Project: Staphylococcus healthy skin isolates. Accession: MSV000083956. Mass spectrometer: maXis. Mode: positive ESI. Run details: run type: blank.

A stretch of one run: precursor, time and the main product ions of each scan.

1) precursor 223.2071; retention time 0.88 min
strong (>30%): 223.205
medium (5-30%): 111.081 124.926 126.101 153.087 123.112 177.050 141.963 136.934 125.102 137.081 149.027
weak (<5%): 177.974 207.134

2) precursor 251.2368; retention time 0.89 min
strong (>30%): 251.236
medium (5-30%): 227.955 233.165 164.984 246.047 121.059

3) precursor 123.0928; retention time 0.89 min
strong (>30%): 123.090
medium (5-30%): 105.069

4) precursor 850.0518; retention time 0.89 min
strong (>30%): 807.998
medium (5-30%): 807.907 809.029 675.983 299.925 583.974 640.061 455.079 523.954 543.852 194.025 537.780 287.976 227.924 415.235 181.044 193.973 404.858 400.949 677.978 340.928 329.839 355.968 411.922 451.945 246.999 692.975 549.027 212.913 341.940 809.984 267.000 374.973 563.914 431.963 489.474

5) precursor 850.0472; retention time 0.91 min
strong (>30%): 808.003 850.043 808.999
medium (5-30%): 175.981 807.862 245.936 676.976 807.923 584.905 432.922 676.011 675.955 807.787 391.921 441.976 342.863 412.899 187.009 807.709 236.966 340.926 359.957 649.050 637.614 329.959 696.922 810.018 655.874 380.945 415.235 503.930 472.008 246.928 523.902 271.932 319.920

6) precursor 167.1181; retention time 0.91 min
strong (>30%): 167.121
medium (5-30%): 139.121

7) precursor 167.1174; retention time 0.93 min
strong (>30%): 167.115
medium (5-30%): 143.998 122.068 121.075 132.957 139.119 105.962 106.036 125.836

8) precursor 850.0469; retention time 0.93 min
strong (>30%): 808.005 809.011 850.042
medium (5-30%): 807.912 675.974 563.975 431.941 371.931 543.980 318.947 339.949 418.980 564.948 259.950 195.082 246.926 583.986 590.234 232.924 245.938 299.938 236.953 459.010 395.115 695.976 228.905 215.008 237.943 359.926 523.945 232.883 339.909 412.915 755.076 253.950 431.885

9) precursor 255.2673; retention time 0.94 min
strong (>30%): 255.264 197.128
medium (5-30%): 112.119 170.136 195.173
weak (<5%): 141.063

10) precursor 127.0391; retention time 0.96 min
strong (>30%): 127.039
medium (5-30%): 84.962

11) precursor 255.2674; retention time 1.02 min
strong (>30%): 255.268
medium (5-30%): 197.123 223.039 97.097 237.223 125.126 83.084 84.092 236.026

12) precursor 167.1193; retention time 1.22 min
strong (>30%): 167.118
medium (5-30%): 84.961 125.983 163.002 123.099 144.001 139.114 143.982 151.093
weak (<5%): 138.946

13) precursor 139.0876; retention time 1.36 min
strong (>30%): 139.089
medium (5-30%): 121.076 109.080 96.054

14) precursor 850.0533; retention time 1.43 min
strong (>30%): 808.002 850.056
medium (5-30%): 809.002 675.978 655.967 675.917 249.908 431.949 808.906 168.986 175.993 498.002 216.903 544.947 600.784 348.954 299.928 230.874 351.926 227.924 676.991 287.995 618.965 329.978
weak (<5%): 236.968 248.921 217.936 636.965 302.913 563.987 811.030 757.030 185.957 449.959 368.972 583.987

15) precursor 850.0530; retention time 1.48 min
strong (>30%): 807.997 850.052
medium (5-30%): 808.997 227.927 675.980 471.968 543.966 319.931 320.924 337.924 236.948 299.930 463.038 247.911 695.990 370.966 563.956 568.986 227.862 258.904 308.944 810.022 552.023 628.942 811.015 241.077 345.376 431.871 234.133 358.911 286.003 360.937 219.102 431.952 459.856 454.911

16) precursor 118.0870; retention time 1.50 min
strong (>30%): 118.086
medium (5-30%): 108.962

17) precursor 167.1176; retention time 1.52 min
strong (>30%): 167.120
medium (5-30%): 162.007 143.995 139.132 79.056 112.075

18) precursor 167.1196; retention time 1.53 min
strong (>30%): 167.119
medium (5-30%): 143.999 161.993 149.103 84.958 138.833 125.987 123.116 131.095 102.973

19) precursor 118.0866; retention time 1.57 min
strong (>30%): 118.088
medium (5-30%): 118.048 118.063 118.184 117.344 118.276
weak (<5%): 118.246

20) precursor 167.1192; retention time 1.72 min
strong (>30%): 161.991 102.975 111.087 149.072

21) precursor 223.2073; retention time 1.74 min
strong (>30%): 197.130 208.010 205.983 207.142

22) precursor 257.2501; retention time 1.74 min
strong (>30%): 257.254
medium (5-30%): 241.139 189.057 241.214 163.081 95.087 127.076 210.086 129.049 214.181

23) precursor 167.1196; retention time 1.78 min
strong (>30%): 167.119
medium (5-30%): 84.962 162.002 109.066 139.107 144.000 125.969 108.040 95.086
weak (<5%): 97.994

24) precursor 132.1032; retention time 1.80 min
strong (>30%): 132.102
medium (5-30%): 87.099

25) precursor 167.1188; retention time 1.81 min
strong (>30%): 167.118
medium (5-30%): 143.995 162.007 140.129 109.066 144.997 121.068 125.987 107.088 120.084 84.961 125.074 139.125

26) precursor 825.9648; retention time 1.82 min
strong (>30%): 825.970 316.824 583.931
medium (5-30%): 822.990 247.890 389.921 469.925 244.908 582.961 583.904 365.974 449.913 696.933 265.899 256.972 711.993 459.806 582.880 796.146 197.120 693.954 783.886 806.907 814.511 823.040 461.109

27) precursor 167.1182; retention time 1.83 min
strong (>30%): 144.002 149.020 162.005 152.098 84.961 149.104 149.053
medium (5-30%): 109.077 124.087 86.103

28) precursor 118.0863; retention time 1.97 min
strong (>30%): 118.087 118.058

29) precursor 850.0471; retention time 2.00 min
strong (>30%): 807.995 850.056
medium (5-30%): 809.006 359.950 319.936 808.926 675.962 676.003 339.940 543.943 521.027 369.926 431.956 451.952 809.111 237.938 684.430 173.990 548.652 175.986 321.920 380.942 563.972 764.780 787.898 656.006 300.926 340.927 525.893 511.876 233.933 403.191 635.863 810.946
weak (<5%): 297.940 317.936

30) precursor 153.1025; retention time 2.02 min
strong (>30%): 153.106 130.014
medium (5-30%): 146.035 107.089

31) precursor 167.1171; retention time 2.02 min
strong (>30%): 167.120
medium (5-30%): 105.034 97.989 97.067 151.046 149.080 108.091
weak (<5%): 162.005 107.040

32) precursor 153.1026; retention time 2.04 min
strong (>30%): 153.104
medium (5-30%): 135.087

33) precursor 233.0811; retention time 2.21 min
strong (>30%): 152.075 187.094 147.040
medium (5-30%): 215.919

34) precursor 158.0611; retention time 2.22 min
strong (>30%): 158.060
medium (5-30%): 129.107

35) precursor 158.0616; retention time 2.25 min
strong (>30%): 158.058
medium (5-30%): 156.102 125.008 106.978 131.846 136.935 130.059

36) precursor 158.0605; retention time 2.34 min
strong (>30%): 158.058
medium (5-30%): 153.957 112.077

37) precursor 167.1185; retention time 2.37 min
strong (>30%): 167.119 84.960
medium (5-30%): 162.004 144.003 120.080 120.968 139.124 102.970 144.955 125.985

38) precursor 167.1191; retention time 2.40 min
strong (>30%): 167.119 162.010
medium (5-30%): 143.994 125.992 139.126 149.968
weak (<5%): 84.953 97.989

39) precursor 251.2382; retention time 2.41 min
strong (>30%): 251.235
medium (5-30%): 123.115 195.175 155.140
weak (<5%): 229.043

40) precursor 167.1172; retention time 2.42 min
strong (>30%): 167.120 162.009
medium (5-30%): 144.995 84.962 149.070
weak (<5%): 139.122
